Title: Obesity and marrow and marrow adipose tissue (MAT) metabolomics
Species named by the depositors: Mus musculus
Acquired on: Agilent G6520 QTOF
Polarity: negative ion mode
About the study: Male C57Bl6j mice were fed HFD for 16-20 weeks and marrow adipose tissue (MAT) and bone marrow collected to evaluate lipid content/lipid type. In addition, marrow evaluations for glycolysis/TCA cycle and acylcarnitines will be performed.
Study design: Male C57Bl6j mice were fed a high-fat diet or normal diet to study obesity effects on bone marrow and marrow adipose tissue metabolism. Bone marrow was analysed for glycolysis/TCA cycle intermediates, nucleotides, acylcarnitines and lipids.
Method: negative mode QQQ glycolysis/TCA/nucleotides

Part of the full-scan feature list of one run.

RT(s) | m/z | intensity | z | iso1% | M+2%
1877 | 116.072 | 3.6e2 | - | - | -
1878 | 270.899 | 6.2e2 | - | - | -
1878 | 290.906 | 6.2e2 | - | - | -
1878 | 348.877 | 4.8e2 | - | - | -
1879 | 463.273 | 4.7e2 | - | - | -
1880 | 260.919 | 3.4e2 | - | - | -
1881 | 265.148 | 5.6e2 | - | - | -
1881 | 442.866 | 4.6e2 | - | - | -
1881 | 517.282 | 3.6e2 | - | - | -
1882 | 274.052 | 7.3e2 | - | - | -
1883 | 257.928 | 5.2e2 | - | - | -
1883 | 534.811 | 4.3e2 | - | - | -
1884 | 227.199 | 5.8e2 | - | - | -
1885 | 294.892 | 4.1e2 | - | - | -
1886 | 230.987 | 5.2e2 | - | - | -
1886 | 529.298 | 4.5e2 | - | - | -
1887 | 272.885 | 7.6e2 | - | - | -
1887 | 470.259 | 5.6e2 | - | - | -
1887 | 293.889 | 4.2e2 | - | - | -
1887 | 430.979 | 3.9e2 | - | - | -
1887 | 280.982 | 3.9e2 | - | - | -
1888 | 325.187 | 6.5e2 | - | - | -
1888 | 261.059 | 4.5e2 | - | - | -
1890 | 444.241 | 3.8e2 | - | - | -
1890 | 259.922 | 3.8e2 | - | - | -
1891 | 330.981 | 5.5e2 | - | - | -
1891 | 332.918 | 3.7e2 | - | - | -
1892 | 472.248 | 4.3e2 | - | - | -
1892 | 235.924 | 3.5e2 | - | - | -
1893 | 488.280 | 5.7e2 | - | - | -
1894 | 253.220 | 4.7e2 | - | - | -
1895 | 330.922 | 7.9e2 | - | - | -
1895 | 365.890 | 6.3e2 | - | - | -
1895 | 257.932 | 4.5e2 | - | - | -
1895 | 371.868 | 3.5e2 | - | - | -
1896 | 329.091 | 3.7e2 | - | - | -
1896 | 474.845 | 3.4e2 | - | - | -
1897 | 309.102 | 5.3e2 | - | - | -
1897 | 380.980 | 4.1e2 | - | - | -
1898 | 174.955 | 8.5e2 | - | - | -
1898 | 348.878 | 4.8e2 | - | - | -
1898 | 265.147 | 4.3e2 | - | - | -
1898 | 293.179 | 4.0e2 | - | - | -
1899 | 515.286 | 5.6e2 | - | - | -
1900 | 290.908 | 7.9e2 | - | - | -
1900 | 335.903 | 5.0e2 | - | - | -
1900 | 330.975 | 4.6e2 | - | - | -
1900 | 529.293 | 4.4e2 | - | - | -
1901 | 198.954 | 6.8e2 | - | - | -
1901 | 208.070 | 3.7e2 | - | - | -
1901 | 472.251 | 3.7e2 | - | - | -
1902 | 270.900 | 6.0e2 | - | - | -
1902 | 194.906 | 5.9e2 | - | - | -
1902 | 248.045 | 4.6e2 | - | - | -
1903 | 116.073 | 3.6e2 | - | - | -
1904 | 294.890 | 5.5e2 | - | - | -
1904 | 338.895 | 5.0e2 | - | - | -
1905 | 503.276 | 7.3e2 | - | - | -
1905 | 350.863 | 4.9e2 | - | - | -
1905 | 463.272 | 4.8e2 | - | - | -
1906 | 352.857 | 6.0e2 | - | - | -
1906 | 314.906 | 4.8e2 | - | - | -
1906 | 348.872 | 4.7e2 | - | - | -
1907 | 345.092 | 5.7e2 | - | - | -
1907 | 332.922 | 3.9e2 | - | - | -
1908 | 474.840 | 3.7e2 | - | - | -
1909 | 388.135 | 3.4e2 | - | - | -
1910 | 274.053 | 5.1e2 | - | - | -
1910 | 470.261 | 4.1e2 | - | - | -
1910 | 259.924 | 4.0e2 | - | - | -
1911 | 330.921 | 6.9e2 | - | - | -
1911 | 489.272 | 6.7e2 | - | - | -
1911 | 261.057 | 5.0e2 | - | - | -
1911 | 116.070 | 4.7e2 | - | - | -
1911 | 253.019 | 3.4e2 | - | - | -
1912 | 253.218 | 4.4e2 | - | - | -
1912 | 248.043 | 3.8e2 | - | - | -
1912 | 111.002 | 3.6e2 | - | - | -
1913 | 272.884 | 8.5e2 | - | - | -
1913 | 442.868 | 4.5e2 | - | - | -
1913 | 372.871 | 4.2e2 | - | - | -
1914 | 311.174 | 6.9e2 | - | - | -
1914 | 329.095 | 5.0e2 | - | - | -
1914 | 330.980 | 4.0e2 | - | - | -
1915 | 294.892 | 5.7e2 | - | - | -
1915 | 529.295 | 4.8e2 | - | - | -
1915 | 180.989 | 4.1e2 | - | - | -
1915 | 269.250 | 4.0e2 | - | - | -
1916 | 327.018 | 8.5e2 | - | - | -
1916 | 356.997 | 5.4e2 | - | - | -
1916 | 171.138 | 4.1e2 | - | - | -
1917 | 280.982 | 4.2e2 | - | - | -
1917 | 230.985 | 4.0e2 | - | - | -
1917 | 345.093 | 3.8e2 | - | - | -
1918 | 489.283 | 8.3e2 | - | - | -
1918 | 311.169 | 8.0e2 | - | - | -
1918 | 470.255 | 7.2e2 | - | - | -
1918 | 265.147 | 4.5e2 | - | - | -
1919 | 294.888 | 6.3e2 | - | - | -
1919 | 130.993 | 4.4e2 | - | - | -
1920 | 227.202 | 6.7e2 | - | - | -
1920 | 199.805 | 6.0e2 | - | - | -
1920 | 265.151 | 4.2e2 | - | - | -
1921 | 517.284 | 3.9e2 | - | - | -
1922 | 444.237 | 5.3e2 | - | - | -
1923 | 489.276 | 7.4e2 | - | - | -
1923 | 463.260 | 3.8e2 | - | - | -
1923 | 309.100 | 3.6e2 | - | - | -
1924 | 501.265 | 6.7e2 | - | - | -
1924 | 486.247 | 5.2e2 | - | - | -
1924 | 313.909 | 4.5e2 | - | - | -
1924 | 402.997 | 4.4e2 | - | - | -
1925 | 290.906 | 6.0e2 | - | - | -
1925 | 314.907 | 5.9e2 | - | - | -
1925 | 442.865 | 5.1e2 | - | - | -
1927 | 261.058 | 4.8e2 | - | - | -
1927 | 259.923 | 3.9e2 | - | - | -
1928 | 173.957 | 6.4e2 | - | - | -
1928 | 380.976 | 4.6e2 | - | - | -
1930 | 270.900 | 5.9e2 | - | - | -
1930 | 463.266 | 4.4e2 | - | - | -
1931 | 486.254 | 5.1e2 | - | - | -
1932 | 330.917 | 5.7e2 | - | - | -
1933 | 345.090 | 4.9e2 | - | - | -
1935 | 293.891 | 6.5e2 | - | - | -
1935 | 380.972 | 4.9e2 | - | - | -
1935 | 348.873 | 4.5e2 | - | - | -
1936 | 330.922 | 8.4e2 | - | - | -
1937 | 325.187 | 6.5e2 | - | - | -
1937 | 116.072 | 4.0e2 | - | - | -
1938 | 257.929 | 6.1e2 | - | - | -
1939 | 261.059 | 5.3e2 | - | - | -
1940 | 365.894 | 4.8e2 | - | - | -
1940 | 241.218 | 4.7e2 | - | - | -
1942 | 327.018 | 8.0e2 | - | - | -
1942 | 269.250 | 4.4e2 | - | - | -
1943 | 248.042 | 4.8e2 | - | - | -
1945 | 290.910 | 5.8e2 | - | - | -
1945 | 345.085 | 4.0e2 | - | - | -
1945 | 282.254 | 3.6e2 | - | - | -
1946 | 270.899 | 5.9e2 | - | - | -
1947 | 461.265 | 6.0e2 | - | - | -
1947 | 442.868 | 5.5e2 | - | - | -
1947 | 153.868 | 3.8e2 | - | - | -
1948 | 265.148 | 5.2e2 | - | - | -
1950 | 314.904 | 5.5e2 | - | - | -
1950 | 470.258 | 5.5e2 | - | - | -
1950 | 350.862 | 4.1e2 | - | - | -
1951 | 279.233 | 6.7e2 | - | - | -
1951 | 198.956 | 5.3e2 | - | - | -
1951 | 348.875 | 4.7e2 | - | - | -
1952 | 488.283 | 4.6e2 | - | - | -
1953 | 253.218 | 5.3e2 | - | - | -
1953 | 474.841 | 3.9e2 | - | - | -
1954 | 248.047 | 6.3e2 | - | - | -
1954 | 257.929 | 5.7e2 | - | - | -
1954 | 515.283 | 4.5e2 | - | - | -
1954 | 155.863 | 3.7e2 | - | - | -
1956 | 259.922 | 3.5e2 | - | - | -
1957 | 313.906 | 4.5e2 | - | - | -
1957 | 337.902 | 4.4e2 | - | - | -
1957 | 442.864 | 3.9e2 | - | - | -
1957 | 329.094 | 3.9e2 | - | - | -
1958 | 270.904 | 5.7e2 | - | - | -
1958 | 130.992 | 3.9e2 | - | - | -
1960 | 421.228 | 6.9e2 | - | - | -
1960 | 290.907 | 5.5e2 | - | - | -
1961 | 241.214 | 5.3e2 | - | - | -
1962 | 279.233 | 7.7e2 | - | - | -
1962 | 529.294 | 5.3e2 | - | - | -
1962 | 348.872 | 4.7e2 | - | - | -
1962 | 357.000 | 4.1e2 | - | - | -
1963 | 489.279 | 6.8e2 | - | - | -
1963 | 253.018 | 4.5e2 | - | - | -
1963 | 177.042 | 4.3e2 | - | - | -
1963 | 430.973 | 3.4e2 | - | - | -
1964 | 335.903 | 4.0e2 | - | - | -
1965 | 339.035 | 8.5e2 | - | - | -
1965 | 119.034 | 4.6e2 | - | - | -
1965 | 380.977 | 3.8e2 | - | - | -
1967 | 472.249 | 3.9e2 | - | - | -
1967 | 486.254 | 3.9e2 | - | - | -
1967 | 153.869 | 3.6e2 | - | - | -
1968 | 289.912 | 6.9e2 | - | - | -
1968 | 198.954 | 5.5e2 | - | - | -
1968 | 208.071 | 3.6e2 | - | - | -
1969 | 241.217 | 6.0e2 | - | - | -
1970 | 116.072 | 4.6e2 | - | - | -
1972 | 352.859 | 4.8e2 | - | - | -
1972 | 269.249 | 4.3e2 | - | - | -
1972 | 356.994 | 4.0e2 | - | - | -
1974 | 327.015 | 8.2e2 | - | - | -
1974 | 421.224 | 8.0e2 | - | - | -
1974 | 503.275 | 6.2e2 | - | - | -
1974 | 248.043 | 4.7e2 | - | - | -
1976 | 502.264 | 4.6e2 | - | - | -
1976 | 430.973 | 4.1e2 | - | - | -
1976 | 529.293 | 4.1e2 | - | - | -
1977 | 119.030 | 4.5e2 | - | - | -
1977 | 380.973 | 3.7e2 | - | - | -
1978 | 332.916 | 4.7e2 | - | - | -
1978 | 248.047 | 4.0e2 | - | - | -
1979 | 316.064 | 5.2e2 | - | - | -
1979 | 463.272 | 3.6e2 | - | - | -
1980 | 253.217 | 5.8e2 | - | - | -
1981 | 194.904 | 7.6e2 | - | - | -
1981 | 470.258 | 4.6e2 | - | - | -
1982 | 274.050 | 5.4e2 | - | - | -
1982 | 488.276 | 4.6e2 | - | - | -
1983 | 348.875 | 4.1e2 | - | - | -
1983 | 515.280 | 3.9e2 | - | - | -
1984 | 119.034 | 5.3e2 | - | - | -
1984 | 350.862 | 4.5e2 | - | - | -
1985 | 585.343 | 5.5e2 | - | - | -
1986 | 314.903 | 4.0e2 | - | - | -
1987 | 116.072 | 5.6e2 | - | - | -
1987 | 517.270 | 4.0e2 | - | - | -
1988 | 330.919 | 6.8e2 | - | - | -
1988 | 501.264 | 5.4e2 | - | - | -
1989 | 171.137 | 6.1e2 | - | - | -
1989 | 293.894 | 5.4e2 | - | - | -
1989 | 208.071 | 4.8e2 | - | - | -
1991 | 279.233 | 8.4e2 | - | - | -
1991 | 442.867 | 5.4e2 | - | - | -
1992 | 227.202 | 8.0e2 | - | - | -
1992 | 365.890 | 7.4e2 | - | - | -
1993 | 257.930 | 5.5e2 | - | - | -
1993 | 314.908 | 4.9e2 | - | - | -
1993 | 529.291 | 4.3e2 | - | - | -
1994 | 290.908 | 8.2e2 | - | - | -
1994 | 346.879 | 8.2e2 | - | - | -
1995 | 325.186 | 7.5e2 | - | - | -
1995 | 270.896 | 6.2e2 | - | - | -
1995 | 470.255 | 5.5e2 | - | - | -
1995 | 248.045 | 4.7e2 | - | - | -
1995 | 332.917 | 3.4e2 | - | - | -
1997 | 194.909 | 6.3e2 | - | - | -
1997 | 253.218 | 5.9e2 | - | - | -
1997 | 341.033 | 4.7e2 | - | - | -
1998 | 327.015 | 6.0e2 | - | - | -
1999 | 208.071 | 5.1e2 | - | - | -
1999 | 294.894 | 4.3e2 | - | - | -
2001 | 211.933 | 4.9e2 | - | - | -
2002 | 233.058 | 3.4e2 | - | - | -
2003 | 261.056 | 6.2e2 | - | - | -
2004 | 345.091 | 6.9e2 | - | - | -
2004 | 270.900 | 6.4e2 | - | - | -
2004 | 180.990 | 4.8e2 | - | - | -
2005 | 461.270 | 7.5e2 | - | - | -
2005 | 293.889 | 4.9e2 | - | - | -
2006 | 164.836 | 7.1e2 | - | - | -
2006 | 257.931 | 5.0e2 | - | - | -
2006 | 515.284 | 4.5e2 | - | - | -
2006 | 293.179 | 3.5e2 | - | - | -
2007 | 529.292 | 6.4e2 | - | - | -
2007 | 501.265 | 6.3e2 | - | - | -
2007 | 136.892 | 6.2e2 | - | - | -
2007 | 171.135 | 4.6e2 | - | - | -
2008 | 335.907 | 3.9e2 | - | - | -
2009 | 330.979 | 4.5e2 | - | - | -
2010 | 421.227 | 6.6e2 | - | - | -
2010 | 171.139 | 4.7e2 | - | - | -
2010 | 442.866 | 4.1e2 | - | - | -
2011 | 311.909 | 6.6e2 | - | - | -
2011 | 488.278 | 4.0e2 | - | - | -
2012 | 290.911 | 6.5e2 | - | - | -
2012 | 269.249 | 4.9e2 | - | - | -
2013 | 311.905 | 7.6e2 | - | - | -
2014 | 330.974 | 4.9e2 | - | - | -
2015 | 472.249 | 5.0e2 | - | - | -
2015 | 474.843 | 3.8e2 | - | - | -
2016 | 314.909 | 6.0e2 | - | - | -
2016 | 352.860 | 5.7e2 | - | - | -
2016 | 372.867 | 4.0e2 | - | - | -
2016 | 332.919 | 3.9e2 | - | - | -
2016 | 527.279 | 3.5e2 | - | - | -
2018 | 289.909 | 7.4e2 | - | - | -
2019 | 489.278 | 7.2e2 | - | - | -
2019 | 503.273 | 5.7e2 | - | - | -
2020 | 294.893 | 4.5e2 | - | - | -
2020 | 444.242 | 3.5e2 | - | - | -
2021 | 173.958 | 6.5e2 | - | - | -
2022 | 501.265 | 5.1e2 | - | - | -
2023 | 174.956 | 6.7e2 | - | - | -
2023 | 230.987 | 4.6e2 | - | - | -
2024 | 198.954 | 4.4e2 | - | - | -
2024 | 503.280 | 4.1e2 | - | - | -
2024 | 371.871 | 3.5e2 | - | - | -
2025 | 259.923 | 3.8e2 | - | - | -
2026 | 380.976 | 5.0e2 | - | - | -
2026 | 463.268 | 4.4e2 | - | - | -
2026 | 330.982 | 3.4e2 | - | - | -
2027 | 119.035 | 7.6e2 | - | - | -
2027 | 345.093 | 6.5e2 | - | - | -
2028 | 274.055 | 5.8e2 | - | - | -
2028 | 486.256 | 4.6e2 | - | - | -
2028 | 529.293 | 4.1e2 | - | - | -
2028 | 585.348 | 3.5e2 | - | - | -
2029 | 293.892 | 7.1e2 | - | - | -
2029 | 171.140 | 4.8e2 | - | - | -
2029 | 153.868 | 4.2e2 | - | - | -
2031 | 209.935 | 6.4e2 | - | - | -
2031 | 294.889 | 4.4e2 | - | - | -
2031 | 259.926 | 3.6e2 | - | - | -
2031 | 372.865 | 3.5e2 | - | - | -
2032 | 335.906 | 3.9e2 | - | - | -
2032 | 367.886 | 3.8e2 | - | - | -
2033 | 503.273 | 5.3e2 | - | - | -
2034 | 198.955 | 4.7e2 | - | - | -
2034 | 472.247 | 4.5e2 | - | - | -
2035 | 248.044 | 6.2e2 | - | - | -
2037 | 474.849 | 4.5e2 | - | - | -
2037 | 293.176 | 4.1e2 | - | - | -
2037 | 513.287 | 3.7e2 | - | - | -
2038 | 486.254 | 3.9e2 | - | - | -
2038 | 335.901 | 3.5e2 | - | - | -
2039 | 290.907 | 7.2e2 | - | - | -
2039 | 337.897 | 5.3e2 | - | - | -
2039 | 371.873 | 4.6e2 | - | - | -
2039 | 180.989 | 4.4e2 | - | - | -
2040 | 461.272 | 6.3e2 | - | - | -
2040 | 352.860 | 6.1e2 | - | - | -
2040 | 348.878 | 5.6e2 | - | - | -
2040 | 261.059 | 4.7e2 | - | - | -
2040 | 380.976 | 4.5e2 | - | - | -
2040 | 585.341 | 3.6e2 | - | - | -
2041 | 346.878 | 5.2e2 | - | - | -
2041 | 503.280 | 3.8e2 | - | - | -
2042 | 442.871 | 4.7e2 | - | - | -
2043 | 330.975 | 5.4e2 | - | - | -
2043 | 329.090 | 4.9e2 | - | - | -
2044 | 314.907 | 5.0e2 | - | - | -
2045 | 198.957 | 6.4e2 | - | - | -
2045 | 293.890 | 5.0e2 | - | - | -
2045 | 529.296 | 3.7e2 | - | - | -
2047 | 327.020 | 6.9e2 | - | - | -
2048 | 380.972 | 4.4e2 | - | - | -
2048 | 332.919 | 4.0e2 | - | - | -
2048 | 130.993 | 3.8e2 | - | - | -
2049 | 227.201 | 7.9e2 | - | - | -
2050 | 339.038 | 6.4e2 | - | - | -
2050 | 444.239 | 4.4e2 | - | - | -
2051 | 279.236 | 6.4e2 | - | - | -
2051 | 265.148 | 4.4e2 | - | - | -
2051 | 241.218 | 3.9e2 | - | - | -
2052 | 470.256 | 5.1e2 | - | - | -
2053 | 199.805 | 7.4e2 | - | - | -
2053 | 488.288 | 3.8e2 | - | - | -
2054 | 253.219 | 7.2e2 | - | - | -
2054 | 463.267 | 4.6e2 | - | - | -
2054 | 442.871 | 3.5e2 | - | - | -
2055 | 366.892 | 8.3e2 | - | - | -
2055 | 248.049 | 4.8e2 | - | - | -
2056 | 330.924 | 7.9e2 | - | - | -
2056 | 171.138 | 4.9e2 | - | - | -
2056 | 515.283 | 4.9e2 | - | - | -
2057 | 194.909 | 7.8e2 | - | - | -
2057 | 269.251 | 5.5e2 | - | - | -
2058 | 356.999 | 3.5e2 | - | - | -
2059 | 282.250 | 3.6e2 | - | - | -
2060 | 329.098 | 4.0e2 | - | - | -
2062 | 585.347 | 4.2e2 | - | - | -
2063 | 265.152 | 3.7e2 | - | - | -
2065 | 173.959 | 4.4e2 | - | - | -
2067 | 274.053 | 7.7e2 | - | - | -
2067 | 352.857 | 3.9e2 | - | - | -
2068 | 372.871 | 4.1e2 | - | - | -
2069 | 461.275 | 5.5e2 | - | - | -
2069 | 119.034 | 3.6e2 | - | - | -
2070 | 489.283 | 5.1e2 | - | - | -
2071 | 227.203 | 6.5e2 | - | - | -
2071 | 329.094 | 5.7e2 | - | - | -
2072 | 489.274 | 5.6e2 | - | - | -
2072 | 270.902 | 5.5e2 | - | - | -
2072 | 313.911 | 3.9e2 | - | - | -
2073 | 294.891 | 4.8e2 | - | - | -
2073 | 348.871 | 4.3e2 | - | - | -
2073 | 153.869 | 3.7e2 | - | - | -
2074 | 515.280 | 3.9e2 | - | - | -
2074 | 316.065 | 3.6e2 | - | - | -
2075 | 209.935 | 6.1e2 | - | - | -
2076 | 352.860 | 4.3e2 | - | - | -
2077 | 311.907 | 8.7e2 | - | - | -
2077 | 330.924 | 6.1e2 | - | - | -
2077 | 345.092 | 5.2e2 | - | - | -
2077 | 290.908 | 4.9e2 | - | - | -
2077 | 314.910 | 4.1e2 | - | - | -
2078 | 208.072 | 3.8e2 | - | - | -
2079 | 279.236 | 7.8e2 | - | - | -
2079 | 259.924 | 4.0e2 | - | - | -
2079 | 486.252 | 4.0e2 | - | - | -
2082 | 489.279 | 5.3e2 | - | - | -
2082 | 501.260 | 4.3e2 | - | - | -
2083 | 421.224 | 6.1e2 | - | - | -
2083 | 330.978 | 4.8e2 | - | - | -
2083 | 314.906 | 4.6e2 | - | - | -
2083 | 444.236 | 3.6e2 | - | - | -
2084 | 253.217 | 4.9e2 | - | - | -
2084 | 470.260 | 4.5e2 | - | - | -
2085 | 289.914 | 6.1e2 | - | - | -
2085 | 153.870 | 4.3e2 | - | - | -
2085 | 488.280 | 4.1e2 | - | - | -
2086 | 269.249 | 6.1e2 | - | - | -
2086 | 171.139 | 4.7e2 | - | - | -
2088 | 235.921 | 4.2e2 | - | - | -
2088 | 356.997 | 3.8e2 | - | - | -
2090 | 348.875 | 3.8e2 | - | - | -
2091 | 489.274 | 5.8e2 | - | - | -
2092 | 227.200 | 6.3e2 | - | - | -
2092 | 335.903 | 5.0e2 | - | - | -
2092 | 274.049 | 4.5e2 | - | - | -
2094 | 330.920 | 6.9e2 | - | - | -
2094 | 119.036 | 4.9e2 | - | - | -
2096 | 311.170 | 6.8e2 | - | - | -
